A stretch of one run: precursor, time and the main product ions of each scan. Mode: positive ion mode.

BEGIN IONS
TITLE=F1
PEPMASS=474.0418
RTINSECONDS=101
472.041 16
457.029 21
439.023 21
411.041 29
375.018 31
343.989 19
343.007 57
261.024 73
247.021 18
243.977 17
243.021 62
229.048 36
229.015 20
215.003 26
214.018 100
201.031 22
196.999 23
187.021 22
173.010 27
102.001 18
86.049 61
83.999 21
END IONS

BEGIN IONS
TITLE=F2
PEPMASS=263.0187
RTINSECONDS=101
263.019 27
250.967 5
244.980 13
244.053 38
218.974 5
175.005 8
166.008 4
158.058 11
157.057 31
147.044 10
143.054 5
130.023 9
129.038 10
121.020 5
120.021 100
117.014 4
116.011 62
102.999 7
91.005 6
87.055 7
86.050 46
84.035 10
END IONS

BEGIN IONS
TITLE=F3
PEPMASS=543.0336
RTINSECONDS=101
543.035 10
399.047 5
375.008 4
374.005 21
373.003 100
355.983 6
300.019 15
275.994 5
257.991 7
247.016 9
244.016 34
240.971 5
227.009 4
226.015 16
198.029 4
186.983 8
147.989 4
147.006 9
143.047 5
129.986 7
115.027 5
86.049 19
END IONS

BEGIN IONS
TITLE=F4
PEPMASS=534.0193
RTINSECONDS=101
534.023 31
516.017 17
470.047 21
377.025 10
376.024 20
312.052 10
306.977 20
305.971 90
287.972 60
230.055 32
229.050 100
229.017 10
224.001 10
203.012 9
196.014 10
170.996 10
147.969 29
147.005 12
129.986 9
120.019 11
119.988 44
86.049 13
END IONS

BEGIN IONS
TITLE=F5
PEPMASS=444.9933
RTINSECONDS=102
443.057 10
312.052 9
298.988 10
257.989 25
247.011 12
245.020 23
244.018 92
240.970 12
229.050 10
226.994 15
213.025 22
201.031 9
199.016 11
195.019 10
173.047 13
147.006 100
142.016 14
129.986 49
128.048 10
102.002 63
86.049 29
83.999 22
END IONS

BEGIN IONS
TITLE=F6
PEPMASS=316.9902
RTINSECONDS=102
286.036 15
244.060 8
235.004 8
201.030 11
187.014 9
174.048 10
173.044 36
159.036 10
148.990 10
147.990 100
143.049 22
142.017 66
136.009 15
129.985 48
129.039 20
120.019 10
116.011 39
110.018 13
102.003 39
86.050 28
84.034 14
83.998 39
END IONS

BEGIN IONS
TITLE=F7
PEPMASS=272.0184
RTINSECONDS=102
258.973 14
240.970 51
235.009 13
229.038 15
226.015 26
218.022 18
198.031 17
186.982 18
171.036 20
155.042 12
147.985 13
143.047 97
129.986 94
128.009 14
120.024 18
116.011 15
115.028 50
101.999 29
87.051 20
86.051 85
84.982 24
83.999 100
END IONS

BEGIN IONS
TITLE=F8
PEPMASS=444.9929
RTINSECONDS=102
443.050 10
312.051 14
298.990 18
257.991 19
245.017 13
244.017 100
229.050 10
226.999 12
213.024 37
201.031 9
195.022 10
173.047 11
157.058 12
147.005 86
142.016 17
132.997 14
129.985 44
128.044 19
116.014 10
102.002 38
86.049 31
83.998 39
END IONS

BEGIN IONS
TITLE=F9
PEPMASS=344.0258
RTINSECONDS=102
344.025 21
342.063 16
328.080 17
233.043 20
227.071 50
217.021 16
215.039 97
212.991 34
199.088 100
199.014 30
185.008 34
167.002 33
147.041 18
129.987 17
129.037 25
128.007 18
120.006 25
116.012 28
86.049 82
84.034 48
83.998 18
82.021 27
END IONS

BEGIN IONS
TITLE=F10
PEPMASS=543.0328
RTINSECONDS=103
543.033 7
396.048 2
375.006 3
374.005 18
373.004 100
355.984 5
275.993 3
258.976 3
257.991 6
244.017 10
240.970 2
226.014 16
198.031 3
143.047 3
115.028 4
86.050 3
END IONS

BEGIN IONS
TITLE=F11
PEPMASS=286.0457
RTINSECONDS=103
286.048 2
253.021 3
251.032 2
245.014 5
217.003 3
201.026 3
195.025 2
171.032 8
158.040 3
144.048 5
143.048 56
130.046 3
129.041 5
127.025 3
120.022 9
117.014 7
116.012 100
110.013 7
105.994 4
98.007 2
86.050 31
84.035 3
END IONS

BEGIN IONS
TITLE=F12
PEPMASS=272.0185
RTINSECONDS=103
268.041 14
258.969 12
257.991 17
240.973 38
226.013 31
198.036 14
194.984 11
186.983 9
185.006 7
171.041 8
148.989 9
147.988 18
144.053 8
143.047 58
129.987 32
129.042 9
118.030 9
115.028 21
102.003 13
86.049 53
84.033 8
83.999 100
END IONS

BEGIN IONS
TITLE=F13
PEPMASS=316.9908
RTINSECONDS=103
315.009 16
286.034 17
244.051 10
199.023 15
173.046 41
171.030 10
159.038 18
149.986 28
148.991 20
147.989 100
143.049 92
142.017 99
136.007 24
132.963 10
129.986 67
129.038 24
116.012 86
110.015 16
102.002 60
86.050 64
84.034 13
83.998 65
END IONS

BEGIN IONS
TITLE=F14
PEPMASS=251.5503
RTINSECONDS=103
242.073 19
242.053 10
236.991 7
214.097 10
206.074 7
205.062 6
204.021 6
198.071 7
197.076 9
195.026 9
175.037 6
167.000 6
158.045 12
146.029 9
130.045 6
129.038 55
120.019 7
115.033 7
101.056 11
86.049 100
84.035 75
84.002 6
END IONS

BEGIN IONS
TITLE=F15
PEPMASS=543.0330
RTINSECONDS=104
543.032 6
375.006 2
374.005 15
373.004 100
355.984 6
275.993 4
258.975 3
257.990 6
244.017 8
240.971 3
226.014 14
198.031 3
143.047 3
115.029 4
END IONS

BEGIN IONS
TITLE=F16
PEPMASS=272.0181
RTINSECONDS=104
269.045 7
268.041 22
258.970 8
258.952 10
257.989 8
250.962 7
241.974 9
240.971 60
227.021 9
226.014 25
198.032 10
171.032 20
147.988 19
144.049 10
143.047 83
129.985 74
115.028 43
102.001 33
101.021 7
86.049 36
84.982 8
83.998 100
END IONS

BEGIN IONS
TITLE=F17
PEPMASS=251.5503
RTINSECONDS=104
249.997 8
243.080 8
242.085 13
235.076 9
214.097 14
209.007 8
208.009 8
197.071 13
187.021 7
166.013 9
146.024 8
130.042 17
129.981 12
129.037 86
110.014 14
109.020 16
101.997 10
101.055 16
87.053 16
86.050 100
84.035 62
83.995 8
END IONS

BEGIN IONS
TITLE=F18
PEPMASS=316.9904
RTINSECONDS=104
286.043 19
199.082 11
197.036 10
174.047 8
173.048 21
171.032 10
159.037 33
149.986 8
148.991 8
147.989 100
143.047 36
143.025 10
142.018 87
136.011 17
129.985 36
129.038 18
116.012 24
110.013 9
102.001 44
86.050 34
84.035 12
83.999 49
END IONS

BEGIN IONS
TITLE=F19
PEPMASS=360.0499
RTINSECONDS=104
342.047 9
245.988 8
231.065 7
229.013 28
215.041 8
213.020 7
211.008 19
202.024 8
201.028 100
192.966 9
187.983 6
184.027 6
183.027 27
158.041 6
156.029 8
132.037 60
129.038 7
116.013 8
102.004 23
86.049 42
84.035 6
83.996 22
END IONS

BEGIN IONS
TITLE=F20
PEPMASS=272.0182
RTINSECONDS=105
268.044 15
258.957 8
257.989 9
240.973 28
227.022 7
226.016 39
212.007 11
211.069 6
198.028 15
171.033 31
156.005 10
147.990 11
143.047 53
129.986 63
120.020 8
116.012 7
115.029 37
102.002 14
87.051 7
86.049 51
84.982 14
83.999 100
END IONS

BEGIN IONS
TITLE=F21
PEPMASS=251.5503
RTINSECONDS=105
242.073 19
220.016 7
216.999 6
211.004 7
209.044 7
203.008 7
202.983 6
192.014 9
186.029 7
181.051 8
168.043 5
147.985 18
142.058 5
142.019 7
136.048 6
129.037 47
122.984 9
120.022 9
116.010 8
86.049 100
84.035 40
84.001 8
END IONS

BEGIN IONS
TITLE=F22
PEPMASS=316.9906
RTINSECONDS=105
314.995 16
286.033 7
201.032 8
199.088 10
187.021 15
173.045 17
159.038 46
147.989 100
143.046 18
142.017 56
136.009 10
132.038 7
129.984 41
120.017 7
116.013 31
114.034 10
102.002 40
101.014 7
86.050 23
84.034 13
83.998 20
82.019 7
END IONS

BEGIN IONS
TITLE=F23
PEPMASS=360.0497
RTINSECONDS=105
263.016 9
245.985 9
229.987 9
229.004 11
215.043 10
211.008 24
210.977 9
201.028 100
197.034 16
192.970 12
183.027 50
164.993 10
147.002 9
141.036 9
138.023 9
132.037 56
129.039 23
120.020 11
116.012 17
102.003 18
86.050 50
83.998 19
END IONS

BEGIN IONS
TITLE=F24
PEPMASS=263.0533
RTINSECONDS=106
245.057 12
244.978 12
244.053 89
226.051 12
195.021 4
185.043 11
171.032 18
158.059 11
157.058 100
147.041 18
130.022 11
129.038 6
125.992 10
121.024 6
120.021 71
116.012 53
103.002 6
98.009 8
91.003 4
87.053 7
86.050 95
84.034 7
END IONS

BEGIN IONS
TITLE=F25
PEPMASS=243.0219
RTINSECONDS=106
226.017 6
225.021 31
203.969 3
198.042 18
197.036 68
181.013 3
161.969 3
141.030 3
132.034 3
129.985 4
129.043 3
129.002 14
120.022 9
115.033 3
110.043 3
102.017 4
102.004 6
89.012 4
87.045 5
86.049 100
84.034 6
83.999 46
END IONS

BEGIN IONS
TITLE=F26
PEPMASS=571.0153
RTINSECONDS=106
428.023 5
384.995 18
367.997 6
366.996 24
357.011 8
339.014 5
331.010 4
285.973 17
267.969 21
257.989 5
239.989 6
216.023 7
215.037 8
213.061 6
213.024 23
188.022 12
187.020 100
185.079 5
184.968 24
120.020 6
116.013 9
86.049 4
END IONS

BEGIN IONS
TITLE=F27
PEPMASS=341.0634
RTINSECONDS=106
341.064 100
338.964 15
315.010 7
245.057 9
244.052 48
244.017 6
184.982 6
167.039 7
156.003 6
147.044 19
147.006 14
146.007 6
145.992 7
136.010 8
130.021 11
120.022 9
110.014 10
100.023 14
87.993 7
86.050 14
84.033 18
83.999 11
END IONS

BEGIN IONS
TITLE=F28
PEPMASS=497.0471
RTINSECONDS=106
497.049 11
268.039 4
244.016 6
240.063 3
231.010 10
230.007 100
212.985 3
155.007 16
132.995 2
127.023 13
86.049 3
83.998 2
END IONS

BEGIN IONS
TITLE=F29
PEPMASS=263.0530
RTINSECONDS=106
245.059 14
244.980 8
244.054 73
226.050 4
195.024 4
185.042 12
175.004 4
171.032 12
158.059 8
157.058 100
147.041 19
130.021 7
129.037 7
125.992 5
121.024 3
120.020 59
117.013 5
116.011 45
98.008 6
87.052 5
86.049 77
84.035 7
END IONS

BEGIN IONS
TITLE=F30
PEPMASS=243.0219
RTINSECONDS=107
243.023 8
226.021 6
225.018 29
215.037 3
198.040 9
197.036 65
132.036 4
129.005 16
86.049 100
83.997 17
END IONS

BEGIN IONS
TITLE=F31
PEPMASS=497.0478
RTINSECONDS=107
497.048 11
268.044 4
244.017 3
240.063 3
231.008 9
230.007 100
212.988 5
156.006 3
155.007 21
147.006 3
132.995 4
129.986 2
127.023 20
86.050 7
83.997 2
END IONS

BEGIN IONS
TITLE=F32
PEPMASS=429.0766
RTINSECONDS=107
244.018 9
229.011 5
227.070 7
218.017 2
217.016 5
211.046 3
205.020 2
204.009 9
203.008 100
201.030 3
200.089 3
199.088 10
86.049 22
END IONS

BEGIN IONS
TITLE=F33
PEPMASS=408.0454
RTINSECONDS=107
371.060 2
345.057 4
258.973 3
242.076 4
230.990 3
229.012 8
217.018 9
214.025 4
213.024 100
201.029 10
199.051 4
171.067 6
129.038 22
116.012 6
102.002 5
86.050 5
84.034 5
83.999 3
END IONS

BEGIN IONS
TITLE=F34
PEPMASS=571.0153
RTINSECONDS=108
384.998 22
367.998 6
366.994 29
357.015 15
328.076 13
285.973 21
268.974 6
267.970 28
245.073 7
239.987 12
217.028 4
216.021 8
215.038 8
213.061 18
213.024 19
188.022 12
187.020 100
185.078 10
184.969 22
142.976 6
116.012 27
86.050 12
END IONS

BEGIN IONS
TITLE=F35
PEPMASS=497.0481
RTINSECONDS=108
497.047 10
268.043 5
240.060 5
231.010 9
230.007 100
212.988 3
155.007 16
132.996 2
127.024 13
86.050 5
END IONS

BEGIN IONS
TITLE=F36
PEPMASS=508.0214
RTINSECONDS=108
508.023 100
490.019 3
437.012 2
420.017 3
419.015 12
392.035 1
391.032 6
263.021 2
228.011 2
227.009 16
209.007 2
168.979 2
156.003 2
140.995 1
138.000 1
120.020 2
111.018 3
110.015 54
92.996 1
86.050 13
83.999 1
83.014 5
END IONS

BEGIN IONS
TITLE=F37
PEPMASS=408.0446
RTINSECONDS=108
345.059 3
242.076 2
229.012 4
217.017 7
214.029 4
213.024 100
201.029 10
199.052 3
171.068 6
129.038 14
116.012 11
102.002 4
86.049 3
84.035 3
83.998 2
END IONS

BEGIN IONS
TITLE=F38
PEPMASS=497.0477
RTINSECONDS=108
497.050 11
343.037 2
268.042 2
240.059 4
231.009 9
230.007 100
212.987 7
155.006 17
132.994 3
127.024 21
86.049 5
END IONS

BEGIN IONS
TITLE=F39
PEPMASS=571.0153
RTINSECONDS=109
386.000 3
384.998 14
367.998 6
366.995 27
357.016 12
328.075 11
285.973 16
267.970 16
245.073 7
239.988 8
216.024 4
215.039 9
213.061 16
213.024 14
188.024 8
187.020 100
185.077 14
184.969 19
142.975 5
120.020 5
116.011 24
86.049 10
END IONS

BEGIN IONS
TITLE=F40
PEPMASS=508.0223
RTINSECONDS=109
508.023 100
490.020 3
437.016 2
420.017 3
419.014 12
392.032 1
391.032 8
340.043 1
228.011 2
227.009 15
209.006 2
181.022 1
168.980 1
165.983 1
156.002 1
111.017 2
110.015 41
92.995 1
86.049 7
83.014 2
END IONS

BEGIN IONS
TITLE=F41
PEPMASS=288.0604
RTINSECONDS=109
288.060 6
175.025 22
172.036 3
171.031 26
157.022 10
143.048 19
132.036 6
130.036 3
129.038 34
118.026 11
116.012 9
87.052 4
86.049 100
END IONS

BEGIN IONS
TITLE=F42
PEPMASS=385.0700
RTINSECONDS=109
385.071 66
310.071 11
287.046 12
286.046 100
283.995 2
215.038 2
212.047 3
211.045 11
198.037 3
197.037 44
195.061 3
195.027 2
190.037 2
189.034 10
186.037 8
183.063 23
169.053 23
156.000 4
129.040 4
86.050 16
END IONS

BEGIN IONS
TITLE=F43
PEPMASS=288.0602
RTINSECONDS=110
288.059 6
175.025 23
171.031 21
157.021 5
143.048 8
129.038 17
118.026 10
87.052 5
86.049 100
END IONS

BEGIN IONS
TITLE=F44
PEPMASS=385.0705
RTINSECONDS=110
385.070 67
310.072 11
288.052 3
287.047 12
286.045 100
215.040 3
211.045 14
198.037 4
197.036 38
189.035 11
183.062 18
170.054 3
169.053 21
125.993 2
98.009 2
86.049 11
END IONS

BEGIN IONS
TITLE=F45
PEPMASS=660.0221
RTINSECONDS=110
660.023 100
658.034 12
657.030 35
513.037 8
419.011 8
390.971 11
305.983 10
288.060 11
277.996 8
275.987 6
258.973 13
257.992 10
248.983 7
244.013 10
243.979 14
187.016 7
171.032 10
157.021 16
132.996 17
129.986 6
129.039 14
86.049 16
END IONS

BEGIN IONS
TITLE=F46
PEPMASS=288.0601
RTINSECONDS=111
288.060 10
176.027 2
175.025 26
172.034 2
171.031 24
157.022 3
143.048 6
129.038 8
118.027 10
87.052 5
86.049 100
END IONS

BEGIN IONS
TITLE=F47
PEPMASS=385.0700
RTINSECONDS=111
385.070 61
311.072 2
310.069 9
287.048 10
286.046 100
215.041 4
211.045 11
198.040 3
197.036 30
189.036 9
184.066 2
183.063 18
169.052 16
98.010 2
86.050 11
END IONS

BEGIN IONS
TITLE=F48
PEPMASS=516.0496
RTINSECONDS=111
345.021 7
330.037 8
329.032 31
314.030 3
289.062 15
288.060 100
245.024 5
244.017 32
232.021 3
197.037 10
175.025 17
172.033 4
171.031 22
169.053 9
157.059 2
147.006 3
143.049 5
132.000 5
129.038 8
118.026 12
87.052 5
86.050 65
END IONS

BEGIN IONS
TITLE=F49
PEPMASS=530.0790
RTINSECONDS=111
526.972 4
429.044 7
427.952 3
312.014 5
298.960 4
289.062 14
288.059 100
244.017 3
230.012 3
229.012 5
201.029 11
183.027 5
175.023 22
173.010 3
171.030 25
157.021 4
147.005 3
129.037 9
118.024 6
102.001 4
86.049 67
83.999 4
END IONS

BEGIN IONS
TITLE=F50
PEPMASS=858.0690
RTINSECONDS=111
572.014 10
571.015 36
386.003 4
384.996 29
366.995 7
289.063 3
288.060 20
285.973 9
268.971 3
267.969 11
257.990 2
239.986 4
188.023 8
187.020 100
184.969 9
175.025 5
171.030 4
86.049 10
END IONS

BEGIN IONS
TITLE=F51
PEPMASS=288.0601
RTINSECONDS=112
288.059 9
176.027 2
175.025 28
172.034 2
171.031 25
143.048 6
129.038 7
118.027 9
87.052 6
86.049 100
END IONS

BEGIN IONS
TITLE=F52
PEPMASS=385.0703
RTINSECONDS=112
385.069 75
310.070 10
288.049 2
287.047 11
286.046 100
215.039 3
211.046 15
198.038 4
197.036 40
189.034 12
184.065 2
183.063 27
169.052 17
98.007 2
86.050 15
END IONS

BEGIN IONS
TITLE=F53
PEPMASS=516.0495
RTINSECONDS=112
345.019 15
330.036 6
329.032 28
289.063 11
288.060 100
245.023 4
244.016 31
243.058 3
226.012 3
197.034 8
186.984 3
176.029 3
175.025 18
171.031 20
169.053 10
147.007 5
143.049 6
132.994 4
131.998 4
129.038 8
118.026 8
86.049 68
END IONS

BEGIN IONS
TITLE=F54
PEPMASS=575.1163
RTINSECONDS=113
428.020 5
367.997 3
331.011 4
289.063 14
288.060 100
245.013 5
226.015 2
217.031 4
216.023 6
213.024 17
203.009 2
188.023 4
187.019 9
184.968 4
175.024 12
171.030 18
143.050 3
129.038 7
120.020 7
118.026 5
116.012 4
86.049 55
END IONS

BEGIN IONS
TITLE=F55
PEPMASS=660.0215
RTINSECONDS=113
660.021 100
658.026 5
657.026 19
513.035 12
419.013 7
390.970 14
305.980 14
288.060 17
277.994 10
275.993 6
258.976 6
257.984 5
248.983 6
244.014 11
243.980 16
240.973 7
171.031 10
147.005 4
132.995 19
129.985 5
129.040 5
86.049 19
END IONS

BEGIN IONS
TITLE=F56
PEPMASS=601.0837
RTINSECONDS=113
289.062 13
288.060 100
175.024 11
171.030 11
143.048 3
129.038 6
118.027 5
86.049 40
END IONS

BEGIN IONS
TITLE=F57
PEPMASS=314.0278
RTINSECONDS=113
289.969 5
225.017 24
203.049 5
198.043 5
197.037 100
195.004 5
173.046 12
169.054 5
152.033 5
147.988 13
142.015 25
130.002 4
129.985 9
128.999 9
112.024 4
110.014 7
101.019 4
90.007 23
87.052 5
86.050 40
84.034 7
83.997 31
END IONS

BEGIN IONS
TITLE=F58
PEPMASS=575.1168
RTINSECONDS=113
519.045 3
428.020 10
331.011 6
289.062 15
288.060 100
245.014 7
217.031 5
216.021 3
213.025 17
187.019 5
175.025 8
171.031 16
129.038 4
120.020 3
118.025 3
116.012 4
86.049 29
END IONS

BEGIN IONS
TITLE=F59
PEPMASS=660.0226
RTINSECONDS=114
660.020 100
657.033 25
513.035 10
419.015 10
390.972 17
305.980 20
288.062 18
277.997 22
275.994 7
258.976 18
257.991 10
248.984 13
244.018 14
243.981 17
240.972 9
221.001 8
171.032 8
147.005 15
132.995 19
129.986 12
129.037 7
86.049 21
END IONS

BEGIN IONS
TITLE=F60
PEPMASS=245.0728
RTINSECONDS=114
245.075 11
226.055 5
226.023 4
217.031 3
215.039 2
208.987 3
198.033 3
197.030 4
147.038 3
147.010 5
132.037 6
129.039 4
128.997 2
128.046 2
121.025 3
120.021 11
118.006 3
102.005 3
87.058 7
86.050 100
85.002 2
83.998 14
END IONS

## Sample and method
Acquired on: maXis
Sample: method: C18 reverse phase, positive ESI, maXis Impact HD; run type: blank
Project: HMP cultures full set
Tags: bacteria, cultures, gut
MassIVE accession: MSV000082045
